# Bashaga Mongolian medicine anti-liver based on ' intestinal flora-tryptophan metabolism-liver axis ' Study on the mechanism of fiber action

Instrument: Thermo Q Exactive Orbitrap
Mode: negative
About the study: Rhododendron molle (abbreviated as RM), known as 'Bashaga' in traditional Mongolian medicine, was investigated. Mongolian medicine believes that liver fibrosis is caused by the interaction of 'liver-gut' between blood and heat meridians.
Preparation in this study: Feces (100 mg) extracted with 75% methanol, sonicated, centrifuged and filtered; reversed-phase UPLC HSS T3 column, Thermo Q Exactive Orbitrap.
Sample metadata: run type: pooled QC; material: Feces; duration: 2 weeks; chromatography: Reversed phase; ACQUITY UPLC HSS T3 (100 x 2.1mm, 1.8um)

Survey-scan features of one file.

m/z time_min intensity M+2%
515.0390 11.19 3.7e4 -
213.9904 11.19 2.7e4 -
394.3323 11.23 4.2e5 -
115.9149 11.23 2.7e5 -
523.0706 11.23 2.2e5 -
525.3253 11.23 1.8e5 -
356.0473 11.23 1.6e5 -
353.9544 11.23 1.2e5 -
121.9428 11.23 1.1e5 -
316.9478 11.23 8.5e4 -
280.9752 11.23 4.6e4 -
456.8389 11.26 1.8e5 -
384.9085 11.26 1.6e5 -
115.9525 11.26 1.3e5 -
248.9215 11.26 1.3e5 -
125.9276 11.26 1.1e5 -
367.9183 11.26 1.0e5 -
202.9282 11.26 9.0e4 -
387.9349 11.26 5.3e4 -
401.8985 11.30 3.4e5 -
216.8797 11.30 3.0e5 -
521.2577 11.30 1.9e5 -
198.8636 11.30 1.8e5 -
513.0420 11.30 1.7e5 -
232.8251 11.30 1.5e5 -
197.8072 11.30 1.2e5 -
374.8794 11.30 1.1e5 -
310.8415 11.30 1.1e5 -
435.9056 11.30 7.8e4 -
459.8572 11.30 7.4e4 -
397.3321 11.33 5.1e5 -
465.3583 11.33 3.9e5 -
138.8889 11.33 3.4e5 -
494.2577 11.33 3.3e5 -
309.1741 11.33 2.9e5 -
525.2890 11.33 2.6e5 -
519.2781 11.33 2.2e5 -
457.3284 11.33 1.7e5 -
691.3875 11.33 1.3e5 -
363.9870 11.33 1.0e5 -
509.2936 11.33 8.3e4 -
220.8726 11.33 7.4e4 -
219.8718 11.33 7.3e4 -
115.9323 11.33 2.8e4 -
575.4637 11.37 3.8e5 -
134.8991 11.37 1.8e5 -
148.9691 11.37 1.8e5 -
136.0253 11.37 1.3e5 -
134.9352 11.37 1.1e5 -
147.9619 11.37 1.1e5 -
539.0577 11.37 1.0e5 -
163.0251 11.37 3.8e4 -
174.9332 11.37 3.4e4 -
188.9487 11.37 3.0e4 -
126.9038 11.41 4.0e5 -
600.5208 11.41 3.5e5 -
121.0282 11.41 3.3e5 -
160.0240 11.41 3.2e5 -
102.9307 11.41 2.8e5 -
785.3367 11.41 2.4e5 -
248.9603 11.41 2.4e5 -
134.8887 11.41 2.0e5 -
176.8424 11.41 1.7e5 -
177.9076 11.41 1.5e5 -
178.8427 11.41 1.5e5 -
384.1769 11.41 1.5e5 -
118.8984 11.41 1.4e5 -
400.1476 11.41 1.2e5 -
259.9501 11.41 1.2e5 -
329.0282 11.41 1.2e5 -
130.9278 11.41 1.2e5 -
590.4914 11.41 1.2e5 -
128.9273 11.41 9.9e4 -
134.9205 11.41 8.9e4 -
100.9246 11.41 5.1e4 -
153.0043 11.41 4.3e4 -
115.9237 11.44 3.1e5 -
463.2889 11.44 2.8e5 -
133.9224 11.44 2.7e5 -
497.2941 11.44 2.0e5 -
423.3479 11.44 2.0e5 -
573.4522 11.44 1.7e5 -
356.0470 11.44 1.5e5 -
549.0861 11.44 1.2e5 -
134.8893 11.44 1.1e5 -
523.2723 11.44 1.0e5 -
115.8870 11.44 9.8e4 -
160.9344 11.44 8.2e4 -
180.9994 11.44 6.3e4 -
149.0093 11.44 6.2e4 -
163.9168 11.44 6.0e4 -
340.8995 11.44 3.2e4 -
142.9279 11.48 5.0e5 -
236.8166 11.48 4.7e5 -
235.8196 11.48 3.3e5 -
218.8244 11.48 2.0e5 -
218.8759 11.48 1.9e5 -
268.7790 11.48 9.3e4 -
270.7783 11.48 9.0e4 -
115.9252 11.48 7.3e4 -
199.8043 11.48 7.0e4 -
169.8330 11.48 5.7e4 -
142.0400 11.48 2.9e4 -
325.1841 11.51 4.6e5 -
226.8298 11.51 3.3e5 -
396.1460 11.51 2.8e5 -
264.9445 11.51 2.7e5 -
249.9966 11.51 2.5e5 -
479.2835 11.51 2.0e5 -
371.8610 11.51 1.9e5 -
313.1644 11.51 1.9e5 -
299.9308 11.51 1.6e5 -
199.8502 11.51 1.5e5 -
481.0993 11.51 1.5e5 -
180.8408 11.51 1.1e5 -
237.8168 11.51 8.9e4 -
495.3133 11.51 8.8e4 -
654.4579 11.51 8.8e4 -
566.1006 11.51 8.6e4 -
541.8162 11.51 8.6e4 -
356.9563 11.51 7.4e4 -
158.9382 11.51 7.0e4 -
452.8956 11.51 7.0e4 -
552.8967 11.51 6.7e4 -
393.8432 11.51 3.9e4 -
621.4726 11.51 3.8e4 -
537.8729 11.51 3.6e4 -
145.0505 11.51 3.4e4 -
219.8246 11.51 2.9e4 -
802.5662 11.51 2.5e4 -
425.3638 11.55 5.3e5 -
481.1236 11.55 9.4e4 -
186.9106 11.55 8.7e4 -
145.9177 11.55 8.2e4 -
411.0939 11.55 6.3e4 -
227.9062 11.55 6.2e4 -
223.8405 11.55 6.1e4 -
339.1998 11.55 5.8e4 -
199.9110 11.55 5.8e4 -
153.8675 11.58 2.0e5 -
155.8646 11.58 1.5e5 -
314.8345 11.58 4.0e4 -
482.7912 11.58 3.8e4 -
227.8299 11.58 3.7e4 -
286.8837 11.62 1.0e5 -
200.8507 11.62 5.3e4 -
544.8347 11.62 3.8e4 -
201.8583 11.65 5.2e5 -
593.4783 11.65 2.0e5 -
464.2917 11.65 9.7e4 -
596.9643 11.65 8.8e4 -
594.9679 11.65 8.6e4 -
614.9519 11.65 7.4e4 -
397.8136 11.65 6.3e4 -
663.3557 11.65 4.6e4 -
676.4395 11.65 4.4e4 -
655.4607 11.65 2.2e4 -
198.8637 11.69 2.5e5 -
253.7934 11.69 1.9e5 74
202.8566 11.69 1.2e5 -
244.8484 11.69 7.2e4 -
245.0024 11.69 5.9e4 -
408.7911 11.69 5.8e4 -
146.9584 11.69 4.7e4 -
479.0809 11.69 4.1e4 -
257.7881 11.69 3.6e4 -
519.2415 11.72 1.8e5 -
249.9198 11.72 4.7e4 -
615.4942 11.72 4.2e4 -
567.7685 11.72 2.6e4 -
295.9227 11.72 2.4e4 -
397.3322 11.76 4.1e5 -
906.8520 11.76 1.9e5 -
904.8541 11.76 1.6e5 -
902.8577 11.76 1.2e5 -
485.2824 11.76 1.1e5 -
908.8473 11.76 8.8e4 -
521.2573 11.76 6.1e4 -
626.7932 11.76 5.5e4 -
231.8989 11.76 4.1e4 -
202.8625 11.76 4.1e4 -
467.4104 11.76 2.2e4 -
423.3479 11.83 3.8e5 -
449.3631 11.83 1.4e5 -
369.1736 11.83 7.6e4 -
115.9536 11.83 5.1e4 -
146.9707 11.83 4.8e4 -
366.9398 11.87 3.1e5 -
558.9242 11.87 2.1e5 -
534.9224 11.87 1.4e5 -
368.9367 11.87 9.6e4 -
235.8435 11.87 7.6e4 -
527.3035 11.87 7.5e4 -
386.2371 11.87 6.4e4 -
200.9538 11.87 5.1e4 -
240.9018 11.87 4.0e4 -
410.1617 11.87 2.2e4 -
525.3251 11.90 1.8e5 -
123.9008 11.90 4.9e4 -
535.8575 11.90 4.7e4 -
221.8740 11.94 1.3e5 -
223.8718 11.94 8.1e4 -
173.9647 11.94 7.5e4 -
587.8275 11.94 5.3e4 -
651.2542 11.94 4.1e4 -
485.8340 11.94 2.2e4 -
252.9275 11.94 2.1e4 -
137.0093 11.97 1.6e5 -
566.2767 11.97 1.0e5 -
250.8915 11.97 9.9e4 -
199.9010 11.97 9.3e4 -
146.9709 11.97 6.9e4 -
161.8837 11.97 5.5e4 -
890.8549 11.97 5.0e4 -
204.9312 11.97 4.7e4 -
233.9475 11.97 4.5e4 -
200.8510 11.97 2.2e4 -
244.8964 12.01 3.6e5 -
220.9481 12.01 2.3e5 -
353.2002 12.01 2.0e5 -
505.2629 12.01 1.8e5 -
511.2733 12.01 1.3e5 -
365.9024 12.01 1.2e5 -
186.9050 12.01 1.2e5 -
654.4581 12.01 1.0e5 -
241.8988 12.01 8.4e4 -
146.9588 12.01 7.1e4 -
297.9653 12.01 7.0e4 -
502.8505 12.01 6.2e4 -
441.9340 12.01 5.0e4 -
739.7653 12.01 4.9e4 -
479.3198 12.01 4.6e4 -
195.9052 12.01 4.5e4 -
171.0302 12.01 4.3e4 -
148.0142 12.04 2.4e4 -
517.2263 12.08 1.1e5 -
526.9117 12.08 4.2e4 -
465.3040 12.08 3.6e4 -
180.8895 12.08 3.0e4 -
620.8350 12.08 2.9e4 -
575.4669 12.08 2.1e4 -
397.1685 12.12 2.5e5 -
382.2209 12.12 1.7e5 -
479.1539 12.12 9.1e4 -
224.8031 12.12 6.8e4 -
668.4729 12.12 5.6e4 -
226.8007 12.12 4.2e4 -
133.9985 12.12 4.0e4 -
136.9691 12.12 3.6e4 -
209.0659 12.12 3.3e4 -
116.9218 12.15 5.8e4 -
488.8805 12.15 5.4e4 -
150.9903 12.15 5.0e4 -
211.8821 12.15 4.5e4 -
305.9261 12.15 3.7e4 -
137.9741 12.15 3.5e4 -
390.9036 12.19 6.5e4 -
450.8803 12.19 4.7e4 -
560.8584 12.19 3.8e4 -
382.9428 12.19 3.7e4 -
322.8940 12.19 3.1e4 -
266.0431 12.19 3.0e4 -
169.0146 12.22 1.8e5 -
980.6145 12.22 6.9e4 -
475.8811 12.22 6.9e4 -
511.3097 12.22 5.6e4 -
645.8358 12.22 5.2e4 -
963.6233 12.22 5.1e4 -
145.0144 12.22 4.3e4 -
149.9870 12.22 3.3e4 -
106.0033 12.26 1.9e5 -
911.7624 12.26 1.0e5 -
198.9036 12.26 6.7e4 -
362.7143 12.26 5.8e4 -
403.9026 12.26 5.7e4 -
130.0399 12.26 3.4e4 -
245.9027 12.30 2.8e5 -
226.9088 12.30 2.5e5 -
137.0233 12.30 2.3e5 -
197.9056 12.30 2.2e5 -
326.8343 12.30 1.5e5 -
243.8861 12.30 1.2e5 -
159.8858 12.30 1.1e5 -
218.8760 12.30 1.1e5 -
196.0256 12.30 1.0e5 -
184.9140 12.30 9.8e4 -
116.0241 12.30 9.6e4 -
328.0521 12.30 9.3e4 -
188.9032 12.30 9.3e4 -
150.9905 12.30 8.1e4 -
107.0237 12.30 6.2e4 -
136.0253 12.30 6.0e4 -
346.9301 12.30 5.9e4 -
149.0094 12.30 5.7e4 -
360.7145 12.30 5.7e4 -
158.0349 12.30 5.5e4 -
367.9184 12.30 5.2e4 -
164.0092 12.30 5.1e4 -
167.0353 12.30 3.3e4 -
237.8391 12.30 3.0e4 -
154.0400 12.30 2.0e4 -
327.2903 12.33 3.2e5 -
182.9185 12.33 1.9e5 -
356.0475 12.33 1.3e5 -
264.9445 12.33 1.1e5 -
221.0815 12.33 1.1e5 -
107.9549 12.33 1.1e5 -
605.4784 12.33 9.0e4 -
193.0862 12.33 8.8e4 -
235.8435 12.33 8.6e4 -
131.0351 12.33 8.3e4 -
146.0349 12.33 8.2e4 -
204.9314 12.33 8.2e4 -
519.2417 12.33 7.6e4 -
228.9042 12.33 6.3e4 -
115.9133 12.33 6.2e4 -
117.0187 12.33 5.8e4 -
521.2570 12.33 5.5e4 -
363.9872 12.33 3.5e4 -
134.0348 12.33 3.2e4 -
122.0348 12.33 3.0e4 -
165.9156 12.33 3.0e4 -
603.4629 12.33 2.8e4 -
142.0399 12.33 2.5e4 -
129.9351 12.33 2.0e4 -
656.8311 12.37 4.7e5 -
421.2264 12.37 3.7e5 -
161.0095 12.37 3.5e5 -
741.8086 12.37 3.1e5 -
826.7858 12.37 2.0e5 -
580.9886 12.37 1.8e5 -
639.8406 12.37 8.7e4 -
593.4781 12.37 7.7e4 -
397.2263 12.37 7.4e4 -
506.2036 12.37 6.7e4 -
574.4555 12.37 5.3e4 -
636.4467 12.37 5.3e4 -
328.8300 12.37 4.8e4 -
109.0030 12.37 4.6e4 -
197.0098 12.37 4.6e4 -
757.7820 12.37 4.0e4 -
281.9918 12.37 2.4e4 -
206.9495 12.37 2.3e4 -
243.9952 12.37 2.2e4 -
193.9340 12.37 2.2e4 -
141.9258 12.37 2.2e4 -
142.9229 12.40 1.9e5 -
218.9055 12.40 1.4e5 -
121.9983 12.40 1.2e5 -
132.0191 12.40 1.1e5 -
199.0254 12.40 1.0e5 -
144.0192 12.40 9.0e4 -
139.9282 12.40 7.5e4 -
121.0031 12.40 7.5e4 -
140.0243 12.40 7.1e4 -
270.7781 12.40 6.6e4 -
118.0034 12.40 5.9e4 -
175.0252 12.40 5.7e4 -
109.9983 12.40 4.7e4 -
123.9008 12.40 4.4e4 -
172.0143 12.40 2.2e4 -
165.9340 12.44 4.7e5 -
159.9181 12.44 2.7e5 -
249.8916 12.44 2.5e5 -
146.9207 12.44 1.7e5 -
118.9256 12.44 1.7e5 -
141.0195 12.44 1.3e5 -
177.9076 12.44 1.2e5 -
187.0253 12.44 9.3e4 -
244.9032 12.44 7.4e4 -
155.0352 12.44 5.1e4 -
143.9210 12.44 4.9e4 -
176.0458 12.44 4.9e4 -
211.0255 12.44 4.8e4 -
996.7403 12.44 4.7e4 -
378.1565 12.44 2.7e4 -
244.0003 12.44 2.5e4 -
226.9940 12.44 2.4e4 -
578.9727 12.47 3.6e5 -
580.9696 12.47 2.9e5 -
576.9753 12.47 1.2e5 -
203.0204 12.47 1.1e5 -
145.9178 12.47 8.5e4 -
505.2995 12.47 7.8e4 -
724.8175 12.47 6.1e4 -
582.9459 12.47 5.5e4 -
493.3355 12.47 2.3e4 -
163.9396 12.47 2.2e4 -
680.9433 12.47 2.1e4 -
570.8111 12.51 5.2e4 -
573.8574 12.51 4.5e4 -
409.2051 12.54 3.9e5 -
554.8633 12.54 1.2e5 -
163.9168 12.54 5.3e4 -
488.8802 12.54 4.9e4 -
672.8039 12.54 4.9e4 -
236.8515 12.54 2.4e4 -
371.8613 12.58 9.6e4 -
541.8163 12.58 7.4e4 -
631.5261 12.58 7.0e4 -
